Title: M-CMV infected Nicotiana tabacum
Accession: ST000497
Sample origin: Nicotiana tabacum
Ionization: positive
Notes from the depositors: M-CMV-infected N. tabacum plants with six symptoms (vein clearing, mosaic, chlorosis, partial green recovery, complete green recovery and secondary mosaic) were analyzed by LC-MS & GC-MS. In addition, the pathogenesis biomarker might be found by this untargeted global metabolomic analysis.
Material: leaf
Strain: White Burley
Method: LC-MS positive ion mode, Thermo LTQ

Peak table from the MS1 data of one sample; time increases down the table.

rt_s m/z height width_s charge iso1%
332 635.8 1.6e4 3 - -
332 427.4 1.5e4 4 - -
332 788.0 1.4e4 2 - -
332 791.8 1.4e4 5 - -
333 957.9 2.5e4 4 - -
333 336.4 2.5e4 4 - -
333 912.0 2.0e4 4 - -
333 414.4 1.9e4 2 - -
333 816.7 1.4e4 8 - -
333 478.4 1.3e4 5 - -
333 931.2 1.3e4 2 - -
333 609.4 1.2e4 5 - -
333 599.5 3.6e4 3 - -
333 689.8 2.7e4 6 1 64
333 419.4 2.5e4 2 - -
333 288.3 1.9e4 6 - -
333 924.7 1.9e4 4 - -
333 980.4 1.7e4 2 - -
333 566.7 1.7e4 3 - -
333 122.2 1.4e4 6 - -
333 431.5 1.2e4 7 - -
333 195.1 1.0e4 3 - -
333 561.3 1.0e4 3 - -
333 172.2 1.0e4 2 - -
334 958.5 4.3e4 7 1 56
334 352.4 3.2e4 2 - -
334 849.8 2.4e4 4 - -
334 626.4 2.1e4 3 - -
334 401.5 1.9e4 3 - -
334 627.5 1.4e4 2 - -
334 374.5 1.4e4 3 - -
334 343.4 1.4e4 5 - -
334 370.5 5.8e4 5 - -
334 883.5 2.7e4 5 - -
334 985.9 1.4e4 15 - -
334 754.6 1.1e4 5 - -
335 716.6 6.1e4 5 - -
335 762.8 2.6e4 5 - -
335 684.0 2.2e4 11 - -
335 962.6 1.9e4 6 - -
335 585.6 1.8e4 4 - -
335 604.6 1.6e4 4 - -
335 567.5 1.6e4 4 - -
335 435.5 1.3e4 3 - -
335 870.1 1.2e4 5 - -
335 647.8 4.8e4 16 - -
335 719.7 3.6e4 2 1 56
335 988.9 3.6e4 2 1 52
335 623.7 2.7e4 5 1 50
335 664.5 2.7e4 13 - -
335 990.6 2.1e4 5 - -
335 714.1 2.1e4 4 - -
335 649.8 1.6e4 9 - -
335 899.9 1.6e4 5 1 79
335 422.4 1.5e4 2 - -
335 922.6 1.4e4 4 - -
335 918.6 1.3e4 3 - -
335 928.2 1.2e4 3 - -
335 707.6 1.1e4 3 - -
335 926.9 1.0e4 6 - -
335 299.4 3.4e4 4 - -
335 885.7 2.8e4 6 - -
335 747.7 2.5e4 2 - -
335 209.2 1.7e4 2 - -
335 987.8 1.5e4 7 - -
335 663.0 1.5e4 3 - -
336 920.0 3.1e4 13 - -
336 738.8 1.9e4 5 - -
336 605.8 1.3e4 12 - -
336 583.1 1.3e4 4 - -
336 944.1 1.1e4 4 - -
336 329.4 5.7e4 2 - -
336 289.3 3.9e4 2 - -
336 494.1 2.0e4 1 1 48
337 337.5 3.5e4 3 1 24
337 522.6 3.3e4 2 1 51
337 315.3 2.7e4 3 - -
337 896.8 2.2e4 11 - -
337 789.9 2.2e4 3 1 46
337 544.4 2.1e4 5 1 44
337 767.2 2.1e4 4 - -
337 870.7 1.5e4 4 - -
337 729.6 1.5e4 3 - -
337 482.5 1.4e4 4 - -
337 730.7 1.3e4 9 - -
337 556.6 1.3e4 2 1 55
337 693.7 1.2e4 9 - -
337 291.2 5.8e4 2 - -
337 715.7 4.9e4 3 - -
337 864.8 4.2e4 2 - -
337 308.1 4.0e4 1 - -
337 628.0 3.5e4 2 - -
337 863.7 3.3e4 3 - -
337 629.9 2.6e4 2 - -
337 852.8 1.7e4 18 - -
337 725.8 1.6e4 2 - -
337 512.5 1.6e4 2 - -
337 948.8 1.5e4 5 1 57
337 627.6 1.4e4 7 - -
337 728.5 1.3e4 11 - -
337 691.6 1.2e4 2 - -
338 683.1 3.2e4 13 - -
338 424.4 3.0e4 2 - -
338 883.0 2.9e4 9 - -
338 912.8 2.6e4 16 - -
338 860.2 1.9e4 4 - -
338 429.5 1.9e4 3 - -
338 828.9 1.8e4 3 - -
338 468.6 1.7e4 3 - -
338 341.6 1.7e4 2 - -
338 385.5 1.7e4 3 - -
338 824.1 1.6e4 3 - -
338 335.4 1.5e4 10 - -
338 763.5 1.5e4 4 - -
338 936.7 1.5e4 7 - -
338 929.8 1.4e4 3 1 88
338 646.6 1.1e4 5 - -
338 991.9 4.6e4 4 1 75
338 292.3 4.5e4 2 - -
338 336.4 3.3e4 2 - -
338 355.5 2.4e4 5 - -
338 665.5 1.9e4 16 - -
338 454.4 1.9e4 2 - -
338 476.5 1.8e4 3 - -
338 515.7 1.3e4 3 - -
339 731.7 4.5e4 2 1 47
339 986.3 1.9e4 8 - -
339 794.1 1.7e4 4 - -
339 782.2 1.5e4 5 - -
339 873.9 1.2e4 17 - -
339 394.4 1.2e4 8 - -
339 270.4 3.6e4 1 - -
339 346.3 3.4e4 5 - -
339 159.0 2.7e4 21 - -
339 648.8 2.3e4 10 - -
339 775.8 2.2e4 4 1 69
339 522.6 2.1e4 2 - -
339 960.0 1.4e4 7 - -
340 443.7 6.4e4 3 - -
340 449.6 6.2e4 3 1 30
340 738.2 5.0e4 2 - -
340 427.4 4.9e4 2 1 26
340 909.8 3.8e4 12 1 75
340 859.7 2.1e4 3 - -
340 350.4 2.1e4 4 - -
340 371.5 2.1e4 4 - -
340 943.7 2.1e4 6 1 56
340 997.9 1.5e4 14 - -
340 740.6 1.5e4 6 - -
340 761.6 1.5e4 4 - -
340 726.6 1.5e4 6 - -
340 768.5 1.4e4 13 - -
340 770.5 1.4e4 6 - -
340 657.7 1.2e4 3 - -
340 755.8 1.2e4 4 - -
340 900.2 1.1e4 11 - -
340 803.8 2.5e4 9 1 46
340 664.6 2.3e4 6 - -
340 339.5 2.3e4 2 - -
340 933.8 2.2e4 7 1 84
340 984.0 1.7e4 9 1 71
340 756.6 1.5e4 6 - -
340 837.6 1.5e4 4 - -
340 958.9 1.2e4 8 - -
340 954.5 1.1e4 3 - -
340 783.2 1.1e4 4 - -
340 815.8 1.1e4 2 - -
340 667.7 1.1e4 2 - -
341 538.2 6.1e4 2 1 37
341 887.5 4.5e4 3 - -
341 681.5 3.7e4 5 - -
341 722.8 3.5e4 17 - -
341 272.4 3.5e4 2 - -
341 201.0 2.5e4 15 - -
341 930.0 2.0e4 8 - -
341 886.5 1.9e4 3 - -
341 931.6 1.8e4 8 - -
341 622.5 1.5e4 4 - -
341 669.7 1.3e4 7 - -
341 811.8 1.1e4 4 - -
341 708.6 1.1e4 5 - -
341 323.4 2.4e4 3 - -
341 809.7 1.7e4 3 - -
341 855.0 1.7e4 10 - -
341 704.7 1.4e4 4 - -
341 968.6 1.1e4 4 - -
341 699.0 1.1e4 4 - -
341 795.0 1.1e4 5 - -
342 757.8 4.2e4 3 1 49
342 583.5 4.0e4 4 - -
342 886.8 3.6e4 10 - -
342 683.5 3.2e4 4 - -
342 895.0 3.0e4 9 - -
342 712.8 2.9e4 10 - -
342 981.9 2.0e4 5 1 89
342 922.5 1.8e4 3 - -
342 836.5 1.8e4 13 - -
342 858.8 1.8e4 9 - -
342 288.6 1.4e4 2 - -
342 753.7 1.3e4 7 1 62
342 652.8 1.3e4 8 - -
342 966.6 1.2e4 4 1 85
342 841.9 1.1e4 5 - -
342 938.1 2.2e4 7 - -
342 611.6 1.5e4 4 - -
342 614.6 1.3e4 4 - -
342 376.5 1.2e4 2 - -
342 955.2 1.1e4 6 - -
342 762.7 1.0e4 8 - -
342 300.4 3.1e4 3 - -
342 623.6 2.7e4 5 - -
342 322.5 2.4e4 3 - -
342 839.9 2.2e4 7 - -
342 672.6 2.1e4 7 - -
342 381.4 1.8e4 3 - -
342 767.8 1.8e4 2 - -
342 972.8 1.6e4 9 - -
342 937.4 1.4e4 4 - -
342 994.5 1.2e4 3 - -
342 566.7 1.0e4 11 - -
343 915.6 5.9e4 16 1 46
343 600.7 4.5e4 5 - -
343 944.2 1.7e4 3 - -
343 867.9 1.4e4 5 - -
343 926.9 1.3e4 7 - -
343 805.9 1.1e4 8 - -
343 961.3 1.1e4 5 - -
343 951.9 6.4e4 3 1 58
343 824.5 5.8e4 3 1 80
343 599.7 2.3e4 5 - -
343 607.5 1.6e4 3 - -
343 942.5 1.4e4 4 - -
343 923.6 1.3e4 5 - -
344 612.5 5.3e4 7 - -
344 817.7 3.1e4 5 1 51
344 305.4 3.0e4 4 - -
344 835.2 2.6e4 4 - -
344 866.0 2.0e4 5 - -
344 670.9 1.9e4 3 - -
344 793.8 1.9e4 18 - -
344 917.1 1.9e4 4 - -
344 860.7 1.5e4 8 - -
344 898.0 1.5e4 7 - -
344 965.4 1.3e4 6 - -
344 690.9 1.2e4 3 - -
344 357.5 6.1e4 2 1 37
344 317.4 5.1e4 1 - -
344 880.9 5.0e4 5 - -
344 882.0 4.9e4 8 1 51
344 567.8 3.8e4 2 - -
344 703.8 3.6e4 2 1 30
344 883.4 3.1e4 3 - -
344 816.6 3.0e4 3 - -
344 893.4 2.4e4 2 - -
344 122.9 2.3e4 16 - -
344 334.2 2.0e4 2 - -
344 820.0 1.9e4 3 - -
344 991.2 1.6e4 3 - -
344 347.3 1.5e4 8 - -
344 871.8 1.2e4 6 - -
344 919.3 1.2e4 5 - -
344 814.0 1.1e4 3 - -
344 763.6 1.1e4 7 - -
345 687.3 5.0e4 2 - -
345 838.9 3.4e4 6 - -
345 939.0 2.3e4 5 - -
345 822.6 2.2e4 4 - -
345 858.0 1.9e4 2 - -
345 821.7 1.8e4 4 - -
345 792.5 1.5e4 3 - -
345 784.8 4.2e4 6 - -
345 609.6 4.0e4 2 - -
345 834.2 3.7e4 5 - -
345 846.8 2.7e4 2 - -
345 970.1 2.6e4 4 - -
345 849.1 2.2e4 4 - -
345 823.5 1.8e4 3 - -
345 448.3 1.7e4 2 - -
345 794.7 1.6e4 7 - -
345 774.8 1.2e4 5 - -
345 993.9 1.2e4 3 - -
345 761.4 1.2e4 3 - -
346 893.9 4.0e4 19 - -
346 610.5 3.2e4 2 1 59
346 936.7 2.7e4 6 - -
346 838.2 1.5e4 7 - -
346 992.2 1.3e4 3 - -
346 678.5 1.1e4 3 - -
346 711.8 4.7e4 13 - -
346 915.3 4.4e4 3 - -
346 629.9 3.4e4 5 - -
346 633.7 2.9e4 4 - -
346 904.7 2.8e4 11 - -
346 613.5 2.6e4 6 1 51
346 634.5 2.5e4 4 - -
346 946.8 2.3e4 3 1 91
346 964.4 1.9e4 3 - -
346 746.4 1.8e4 4 - -
346 713.8 1.5e4 19 - -
346 837.0 1.5e4 8 - -
346 771.8 5.9e4 3 1 71
346 617.8 3.5e4 7 - -
346 488.8 3.2e4 2 - -
346 946.1 2.8e4 3 - -
346 663.2 2.3e4 4 - -
346 811.7 2.0e4 3 - -
346 919.0 1.6e4 13 - -
346 799.7 1.6e4 4 - -
346 987.8 1.2e4 3 - -
346 708.8 1.2e4 7 - -
346 697.6 1.1e4 6 - -
346 522.8 1.1e4 4 - -
346 415.4 1.1e4 2 - -
347 897.0 2.8e4 28 - -
347 766.7 2.4e4 5 - -
347 750.8 2.0e4 2 - -
347 884.7 2.0e4 5 - -
347 563.7 1.8e4 3 - -
347 836.1 1.5e4 4 - -
347 966.6 1.4e4 2 - -
347 924.6 1.4e4 6 1 84
347 999.6 1.2e4 5 - -
347 668.6 1.1e4 3 - -
347 687.6 4.5e4 3 - -
347 953.7 2.5e4 3 1 75
347 748.8 1.6e4 6 - -
347 796.0 1.3e4 4 - -
348 707.5 3.3e4 3 - -
348 911.9 3.2e4 17 - -
348 968.4 2.1e4 3 1 66
348 516.4 2.0e4 3 - -
348 599.5 1.9e4 3 - -
348 288.5 1.4e4 3 - -
348 965.7 1.2e4 5 - -
348 973.8 5.3e4 3 1 64
348 828.8 3.0e4 2 - -
348 623.6 2.7e4 3 - -
348 664.3 2.2e4 8 - -
348 918.1 2.0e4 14 - -
348 407.9 1.9e4 4 - -
348 583.6 1.6e4 18 - -
348 937.1 1.5e4 4 - -
348 809.9 1.4e4 2 - -
348 867.5 1.4e4 2 - -
348 802.9 1.1e4 5 - -
348 999.0 1.1e4 5 - -
348 374.3 4.9e4 4 1 26
348 228.3 4.8e4 2 - -
348 584.6 3.2e4 4 - -
348 906.9 2.7e4 4 - -
348 850.2 2.3e4 6 - -
348 865.0 2.1e4 9 - -
348 749.9 2.0e4 4 - -
348 567.6 1.9e4 4 1 41
348 303.5 1.7e4 11 - -
348 393.4 1.5e4 6 - -
348 689.7 1.3e4 5 - -
348 806.9 1.1e4 4 - -
348 842.9 1.1e4 4 - -
349 379.4 5.0e4 3 1 24
349 585.5 3.8e4 2 1 36
349 853.6 2.2e4 4 - -
349 922.0 2.1e4 15 - -
349 844.6 1.5e4 9 - -
349 940.9 1.4e4 4 - -
349 950.8 1.3e4 20 - -
349 778.8 6.1e4 8 - -
349 294.8 1.9e4 4 - -
349 932.1 1.7e4 7 - -
349 844.9 1.7e4 4 - -
349 546.7 1.5e4 3 - -
349 820.7 1.4e4 8 - -
349 373.7 1.3e4 1 - -
349 935.4 1.1e4 5 - -
349 928.8 1.1e4 3 - -
350 524.7 2.8e4 2 1 34
350 995.6 1.2e4 4 1 48
350 774.5 4.9e4 5 - -
350 942.9 3.0e4 7 1 71
350 977.7 2.8e4 4 1 71
350 504.4 1.7e4 4 - -
350 284.5 1.5e4 2 - -
350 855.3 1.2e4 6 - -
350 325.5 1.1e4 6 - -
350 496.6 1.0e4 5 - -
351 863.3 1.5e4 4 - -
351 566.8 1.1e4 7 - -
351 840.0 1.0e4 7 - -
351 408.3 4.6e4 2 1 28
351 360.2 3.2e4 5 - -
351 765.9 2.1e4 5 - -
351 901.8 2.0e4 7 - -
351 88.0 1.8e4 20 - -
351 742.4 1.7e4 5 - -
351 964.3 1.1e4 4 - -
352 941.9 5.9e4 5 - -
352 773.7 4.5e4 8 - -
352 771.5 3.6e4 5 - -
352 848.9 3.3e4 6 - -
352 980.0 3.2e4 4 - -
